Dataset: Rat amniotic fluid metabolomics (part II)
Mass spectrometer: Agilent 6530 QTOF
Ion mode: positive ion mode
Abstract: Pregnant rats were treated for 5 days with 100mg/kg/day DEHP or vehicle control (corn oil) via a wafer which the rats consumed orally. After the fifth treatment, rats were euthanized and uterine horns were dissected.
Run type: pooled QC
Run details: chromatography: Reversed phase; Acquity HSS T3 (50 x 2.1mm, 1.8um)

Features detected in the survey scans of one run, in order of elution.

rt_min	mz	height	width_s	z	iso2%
21.47	168.016	2.6e3	44	-	-
21.47	645.292	1.9e3	6	1	-
21.49	349.235	3.9e3	8	1	-
21.49	291.240	1.9e3	3	-	-
21.50	426.358	4.6e3	4	-	-
21.50	347.221	3.9e3	7	-	-
21.50	132.100	2.0e3	5	-	-
21.50	117.958	2.0e3	5	-	-
21.51	186.596	3.2e3	4	1	-
21.51	279.221	2.5e3	5	-	-
21.51	188.977	2.3e3	13	-	-
21.52	310.238	4.3e3	5	-	-
21.52	413.200	2.8e3	3	-	-
21.52	324.255	2.2e3	16	-	-
21.54	284.238	5.3e3	4	1	-
21.54	371.223	2.8e3	4	-	-
21.54	142.030	2.7e3	15	-	-
21.55	551.193	2.4e3	4	-	-
21.55	368.352	3.3e3	3	-	-
21.56	263.198	3.4e3	16	-	-
21.56	552.258	3.2e3	3	1	-
21.56	129.027	2.0e3	9	-	-
21.57	295.608	3.5e3	4	2	-
21.57	357.260	2.9e3	3	-	-
21.57	104.107	2.6e3	4	-	-
21.59	492.306	2.3e3	4	-	-
21.59	361.236	2.2e3	4	-	-
21.59	432.199	2.0e3	7	-	-
21.59	206.632	1.9e3	15	-	-
21.60	355.254	2.1e3	4	-	-
21.60	203.054	1.9e3	31	-	-
21.60	214.918	4.1e3	129	-	-
21.60	358.368	2.3e3	3	-	-
21.61	295.222	7.7e3	4	-	-
21.61	185.115	2.6e3	3	-	-
21.61	518.323	2.4e3	5	1	-
21.61	341.212	2.1e3	7	-	-
21.61	279.210	2.1e3	5	-	-
21.61	278.639	1.9e3	4	-	-
21.61	338.248	1.9e3	10	-	-
